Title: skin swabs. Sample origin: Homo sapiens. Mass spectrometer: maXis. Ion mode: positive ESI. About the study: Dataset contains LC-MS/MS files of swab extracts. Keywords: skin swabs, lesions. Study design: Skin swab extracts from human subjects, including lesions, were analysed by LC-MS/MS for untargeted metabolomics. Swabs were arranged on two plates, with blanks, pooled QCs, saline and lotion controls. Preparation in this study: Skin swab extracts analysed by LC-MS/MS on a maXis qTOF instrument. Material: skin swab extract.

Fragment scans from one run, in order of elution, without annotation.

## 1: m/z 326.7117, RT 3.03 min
peaks = {
    89.0621: 51,
    133.0864: 100,
    167.1095: 26,
    175.0404: 23,
    177.1130: 67,
    221.1384: 39,
    243.1591: 32,
    296.1750: 28,
    318.1829: 25,
    318.6954: 32
}

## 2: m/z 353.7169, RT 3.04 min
peaks = {
    89.0616: 63,
    133.0915: 83,
    186.1120: 92,
    219.1406: 71,
    228.1232: 100,
    260.0528: 64,
    294.2057: 83,
    325.1501: 96,
    335.1394: 76,
    336.1981: 67
}

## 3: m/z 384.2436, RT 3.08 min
peaks = {
    89.0603: 28,
    121.0351: 14,
    133.0931: 13,
    153.0551: 20,
    201.8680: 14,
    248.1493: 20,
    375.7266: 15,
    376.2530: 15,
    380.2185: 30,
    382.7020: 100
}

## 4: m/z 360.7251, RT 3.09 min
peaks = {
    89.0596: 92,
    117.0910: 34,
    133.0884: 100,
    134.0891: 30,
    144.0736: 35,
    177.1129: 81,
    189.0485: 32,
    232.1265: 31,
    351.2020: 81,
    351.6952: 41
}

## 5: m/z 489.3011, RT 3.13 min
peaks = {
    109.0312: 39,
    168.1258: 38,
    177.1113: 89,
    195.1189: 46,
    207.1166: 34,
    305.1570: 100,
    349.1840: 74,
    388.2595: 33,
    391.1967: 51,
    437.2392: 47
}

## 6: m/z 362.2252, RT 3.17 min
peaks = {
    89.0605: 34,
    117.0961: 25,
    133.0849: 100,
    134.0921: 26,
    169.0945: 31,
    177.1120: 52,
    184.1068: 32,
    199.1258: 24,
    265.1761: 36,
    307.9893: 33
}

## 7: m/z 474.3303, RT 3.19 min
peaks = {
    107.0578: 22,
    133.0849: 72,
    147.1009: 36,
    195.1259: 50,
    196.1267: 23,
    221.1376: 18,
    285.1386: 20,
    457.3000: 100,
    472.3062: 24,
    474.3243: 39
}

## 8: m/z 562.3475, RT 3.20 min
peaks = {
    194.0369: 19,
    343.0364: 18,
    344.2386: 19,
    411.2197: 18,
    442.2245: 22,
    545.3286: 24,
    552.2676: 17,
    560.2858: 19,
    560.3268: 22,
    562.3403: 100
}

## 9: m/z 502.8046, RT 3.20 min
peaks = {
    153.0583: 100,
    173.1335: 41,
    219.1532: 34,
    239.1499: 48,
    265.1578: 38,
    305.1438: 36,
    372.2207: 36,
    461.2367: 33,
    499.2401: 45,
    500.2359: 40
}

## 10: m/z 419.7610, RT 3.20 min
peaks = {
    122.0894: 94,
    133.0873: 72,
    158.0813: 83,
    177.1100: 82,
    221.1349: 86,
    339.9106: 63,
    358.2003: 63,
    384.2357: 72,
    392.1272: 100,
    419.7646: 63
}

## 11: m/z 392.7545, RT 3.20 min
peaks = {
    89.0605: 73,
    133.0863: 100,
    155.0998: 28,
    177.1134: 64,
    199.1230: 20,
    221.1563: 14,
    309.1878: 16,
    329.1741: 24,
    384.2353: 19,
    384.7341: 31
}

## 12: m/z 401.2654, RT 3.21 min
peaks = {
    89.0616: 100,
    133.0876: 87,
    177.1150: 50,
    221.1417: 46,
    383.2640: 65,
    384.2330: 90,
    384.7356: 30,
    392.7487: 57,
    393.2496: 43,
    395.2283: 58
}

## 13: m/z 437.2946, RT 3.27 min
peaks = {
    130.0574: 64,
    134.0904: 54,
    167.1409: 49,
    179.1216: 58,
    181.0519: 54,
    275.1487: 62,
    297.1554: 61,
    304.1060: 53,
    321.6524: 66,
    435.2308: 100
}

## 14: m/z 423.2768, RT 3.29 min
peaks = {
    103.0398: 95,
    121.0838: 33,
    133.0879: 100,
    160.9787: 29,
    188.1056: 45,
    244.9771: 35,
    265.1726: 64,
    312.2279: 32,
    406.2365: 36,
    418.2467: 40
}

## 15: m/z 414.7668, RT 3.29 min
peaks = {
    89.0629: 50,
    133.0894: 45,
    156.0117: 35,
    177.1158: 24,
    199.1280: 37,
    221.1078: 30,
    223.1556: 32,
    236.1280: 26,
    266.1622: 36,
    397.2421: 100
}

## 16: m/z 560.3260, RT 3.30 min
peaks = {
    153.0552: 100,
    177.1114: 62,
    239.1514: 43,
    327.1980: 66,
    349.1935: 57,
    393.2126: 53,
    394.2097: 45,
    437.2330: 58,
    479.2460: 61,
    523.2795: 79
}

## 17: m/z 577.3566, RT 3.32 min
peaks = {
    177.1169: 52,
    239.1539: 46,
    241.1072: 58,
    305.1570: 100,
    344.2284: 52,
    349.1766: 50,
    435.2187: 47,
    438.2324: 50,
    525.2924: 49,
    553.3310: 53
}

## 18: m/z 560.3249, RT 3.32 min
peaks = {
    133.0858: 40,
    153.0505: 38,
    349.1776: 49,
    371.2241: 100,
    393.2065: 50,
    437.2414: 58,
    479.2469: 34,
    480.3291: 48,
    481.2765: 48,
    545.3647: 46
}

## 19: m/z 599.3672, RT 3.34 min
peaks = {
    133.0858: 86,
    153.0571: 43,
    177.1130: 52,
    327.2023: 54,
    329.1599: 44,
    344.2263: 38,
    349.1855: 56,
    437.2305: 100,
    481.2619: 54,
    523.2734: 42
}

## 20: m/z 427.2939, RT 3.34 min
peaks = {
    133.0837: 22,
    133.1035: 26,
    147.0994: 100,
    157.1052: 30,
    177.1138: 58,
    201.9564: 27,
    261.9238: 32,
    269.1771: 26,
    318.2311: 27,
    427.2904: 60
}

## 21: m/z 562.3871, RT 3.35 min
peaks = {
    195.1210: 46,
    239.1462: 47,
    241.1023: 32,
    260.1851: 37,
    308.1087: 41,
    371.2256: 52,
    395.2292: 41,
    479.2432: 38,
    545.3385: 62,
    562.3856: 100
}

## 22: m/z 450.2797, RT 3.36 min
peaks = {
    89.0625: 100,
    124.0790: 20,
    133.0869: 75,
    142.0938: 18,
    177.1121: 57,
    178.1173: 22,
    193.0483: 54,
    221.1411: 35,
    237.0723: 45,
    431.1609: 18
}

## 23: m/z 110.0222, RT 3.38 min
peaks = {
    74.9457: 5,
    87.0036: 21,
    99.0134: 30,
    110.0207: 100
}

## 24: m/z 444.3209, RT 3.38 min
peaks = {
    133.0848: 47,
    147.1015: 56,
    160.0455: 41,
    191.1297: 35,
    217.1097: 25,
    267.1897: 28,
    427.2845: 100,
    428.2854: 80,
    438.2365: 34,
    444.3144: 47
}

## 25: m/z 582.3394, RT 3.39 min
peaks = {
    133.0866: 42,
    177.1109: 100,
    360.9419: 49,
    373.2049: 52,
    415.2552: 58,
    428.2920: 43,
    471.0270: 47,
    507.7330: 43,
    523.2896: 55,
    529.3129: 59
}

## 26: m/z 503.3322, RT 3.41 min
peaks = {
    103.0498: 69,
    133.0873: 73,
    149.0728: 83,
    174.0835: 83,
    177.1239: 78,
    189.0912: 77,
    252.1653: 75,
    265.1592: 100,
    480.2718: 75,
    503.3339: 90
}

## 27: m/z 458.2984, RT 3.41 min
peaks = {
    101.0617: 30,
    113.0641: 32,
    117.0569: 31,
    243.1470: 48,
    263.1518: 48,
    371.2293: 33,
    392.8819: 33,
    417.8726: 32,
    441.2678: 100,
    458.2976: 79
}

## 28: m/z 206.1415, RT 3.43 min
peaks = {
    76.0770: 8,
    90.9388: 2,
    96.0576: 10,
    102.0613: 5,
    151.9092: 7,
    170.1109: 7,
    188.1271: 14,
    203.0941: 7,
    206.1417: 100
}

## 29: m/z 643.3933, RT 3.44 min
peaks = {
    177.1136: 65,
    217.1094: 48,
    226.0927: 48,
    329.1585: 49,
    333.0628: 100,
    344.2544: 44,
    361.1899: 58,
    597.1317: 55,
    611.3074: 49,
    643.4003: 61
}

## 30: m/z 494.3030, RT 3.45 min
peaks = {
    89.0618: 100,
    133.0878: 94,
    155.1012: 40,
    177.1112: 91,
    221.1337: 40,
    237.0730: 56,
    265.1707: 45,
    394.2173: 50,
    411.2098: 40,
    475.2221: 45
}

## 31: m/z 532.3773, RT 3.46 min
peaks = {
    133.1021: 18,
    147.1095: 21,
    155.1012: 15,
    192.1314: 14,
    221.1405: 15,
    351.2450: 14,
    356.2295: 16,
    515.3469: 100,
    525.3240: 20,
    526.3422: 14
}

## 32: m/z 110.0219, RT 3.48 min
peaks = {
    90.0093: 100,
    98.0128: 95
}

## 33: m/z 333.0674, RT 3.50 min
peaks = {
    149.0553: 27,
    169.8696: 57,
    211.9046: 56,
    287.1944: 46,
    289.2238: 44,
    313.2345: 100,
    324.2691: 23
}

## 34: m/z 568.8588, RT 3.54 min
peaks = {
    89.0601: 36,
    133.0866: 100,
    177.1130: 56,
    178.1098: 13,
    221.1402: 28,
    243.1509: 16,
    353.2184: 16,
    395.2307: 11,
    560.8465: 13,
    567.2968: 19
}

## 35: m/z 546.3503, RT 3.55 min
peaks = {
    89.0609: 30,
    103.0435: 61,
    133.0871: 64,
    175.0961: 31,
    191.0910: 36,
    194.9785: 25,
    221.1326: 23,
    237.0788: 23,
    481.2563: 36,
    546.3508: 100
}

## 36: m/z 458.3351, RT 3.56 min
peaks = {
    89.0621: 18,
    103.0766: 33,
    117.0900: 21,
    161.1201: 20,
    205.1422: 31,
    263.1947: 19,
    441.3115: 100,
    442.3185: 30,
    443.3148: 18,
    458.3370: 81
}

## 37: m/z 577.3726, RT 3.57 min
peaks = {
    89.0624: 93,
    133.0888: 54,
    193.0500: 100,
    237.0768: 42,
    239.1167: 44,
    254.1451: 36,
    559.3742: 36,
    568.8470: 59,
    569.3487: 58,
    575.8426: 36
}

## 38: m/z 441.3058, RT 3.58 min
peaks = {
    89.0589: 25,
    133.0838: 25,
    145.0849: 29,
    147.1050: 31,
    161.1198: 44,
    175.0072: 25,
    277.2003: 31,
    387.0994: 32,
    438.7788: 33,
    441.3120: 100
}

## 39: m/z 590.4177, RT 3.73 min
peaks = {
    133.0872: 52,
    145.0438: 35,
    147.0982: 36,
    177.1106: 40,
    205.1361: 37,
    243.1094: 42,
    249.1703: 47,
    439.9809: 39,
    573.3796: 100,
    574.3982: 50
}

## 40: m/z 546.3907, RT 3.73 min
peaks = {
    103.0767: 18,
    147.1013: 24,
    229.1465: 17,
    237.0303: 17,
    498.2906: 16,
    513.2523: 15,
    528.0093: 14,
    529.3644: 58,
    544.3662: 28,
    546.3848: 100
}

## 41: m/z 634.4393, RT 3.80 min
peaks = {
    133.0904: 10,
    147.1023: 11,
    163.0785: 10,
    191.1274: 11,
    221.1406: 8,
    617.4137: 27,
    632.3548: 8,
    632.3834: 8,
    632.4219: 15,
    634.4356: 100
}

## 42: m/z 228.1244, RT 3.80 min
peaks = {
    101.9710: 25,
    121.1061: 23,
    155.1078: 25,
    160.1827: 10,
    163.9372: 33,
    184.0617: 17,
    192.1501: 16,
    198.1103: 13,
    201.8494: 10,
    228.1206: 100
}

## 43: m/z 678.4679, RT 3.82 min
peaks = {
    133.0844: 15,
    139.9635: 10,
    145.0818: 10,
    205.1429: 9,
    228.1165: 11,
    313.1106: 12,
    480.2780: 9,
    662.4447: 17,
    669.5849: 12,
    678.4636: 100
}

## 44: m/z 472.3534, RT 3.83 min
peaks = {
    101.0980: 17,
    182.9514: 12,
    201.0944: 11,
    205.1575: 14,
    219.1544: 25,
    425.1653: 12,
    455.3237: 100,
    455.7522: 15,
    456.3191: 35,
    472.3471: 51
}

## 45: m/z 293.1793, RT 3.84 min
peaks = {
    160.1177: 7,
    171.1150: 8,
    191.1057: 7,
    201.1614: 11,
    229.1564: 15,
    230.1642: 6,
    247.1694: 100,
    248.1713: 35,
    275.1697: 7,
    293.1776: 34
}

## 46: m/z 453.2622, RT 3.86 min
peaks = {
    133.0871: 64,
    149.0262: 32,
    193.0495: 100,
    205.1481: 40,
    237.0810: 51,
    293.0349: 30,
    328.1617: 30,
    349.1842: 29,
    369.1928: 32,
    415.1842: 28
}

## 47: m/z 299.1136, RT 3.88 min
peaks = {
    147.1180: 44,
    155.0716: 81,
    202.0467: 98,
    233.0895: 67,
    257.0612: 35,
    257.2488: 67,
    263.1328: 49,
    265.2223: 93,
    288.2456: 37,
    297.0773: 100
}

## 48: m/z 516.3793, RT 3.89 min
peaks = {
    89.0701: 24,
    103.0712: 22,
    161.1201: 23,
    193.0342: 19,
    234.0403: 23,
    334.2139: 19,
    457.0991: 21,
    499.3478: 60,
    500.3411: 18,
    516.3780: 100
}

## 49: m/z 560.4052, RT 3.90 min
peaks = {
    147.1054: 14,
    155.0982: 14,
    195.0865: 13,
    221.1393: 12,
    222.1522: 13,
    321.2283: 13,
    422.0837: 14,
    543.3763: 46,
    543.4236: 18,
    560.3982: 100
}

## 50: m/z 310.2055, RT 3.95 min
peaks = {
    174.1077: 26,
    199.1447: 54,
    204.2340: 26,
    206.1240: 93,
    222.0757: 100,
    251.1030: 41,
    257.1478: 69,
    307.0894: 71
}

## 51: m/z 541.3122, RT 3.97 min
peaks = {
    133.0884: 50,
    146.0599: 37,
    193.0515: 100,
    224.1818: 23,
    237.0759: 76,
    498.4920: 43,
    513.2055: 23,
    532.7946: 28,
    535.2815: 45,
    539.1573: 23
}

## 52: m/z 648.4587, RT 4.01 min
peaks = {
    130.0566: 14,
    133.0838: 20,
    287.1799: 17,
    368.9655: 14,
    577.0189: 19,
    631.4227: 41,
    632.4328: 15,
    633.4551: 15,
    646.4417: 31,
    648.4510: 100
}

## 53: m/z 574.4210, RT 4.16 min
peaks = {
    89.0603: 24,
    177.1124: 17,
    219.1675: 20,
    239.1013: 20,
    321.2314: 23,
    339.2297: 18,
    365.1252: 17,
    557.3882: 24,
    558.3967: 23,
    574.4153: 100
}

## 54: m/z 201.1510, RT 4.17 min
peaks = {
    127.1120: 60,
    148.1306: 45,
    155.1444: 62,
    170.9886: 100
}

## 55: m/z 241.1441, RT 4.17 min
peaks = {
    100.0735: 4,
    114.9809: 10,
    132.0033: 8,
    164.0718: 22,
    167.1409: 15,
    206.1508: 4,
    208.9771: 26,
    222.9942: 15,
    241.1425: 100
}

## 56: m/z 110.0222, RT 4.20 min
peaks = {
    87.0039: 72,
    98.0159: 84,
    110.0222: 100
}

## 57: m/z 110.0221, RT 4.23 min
peaks = {
    96.0096: 9,
    99.1070: 15,
    110.0209: 100
}

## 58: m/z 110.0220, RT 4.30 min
peaks = {
    95.9504: 39,
    98.0152: 29,
    101.9732: 7,
    110.0200: 100
}

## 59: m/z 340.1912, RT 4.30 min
peaks = {
    109.0640: 17,
    109.1043: 11,
    177.1252: 12,
    203.1266: 9,
    225.1322: 15,
    294.1214: 11,
    299.1606: 100,
    300.1639: 27,
    338.2411: 14,
    340.1862: 29
}

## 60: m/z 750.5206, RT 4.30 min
peaks = {
    101.0569: 15,
    143.1081: 14,
    147.1006: 14,
    177.1099: 23,
    550.7385: 16,
    674.5342: 20,
    733.4988: 20,
    748.4186: 15,
    748.4913: 14,
    750.5252: 100
}
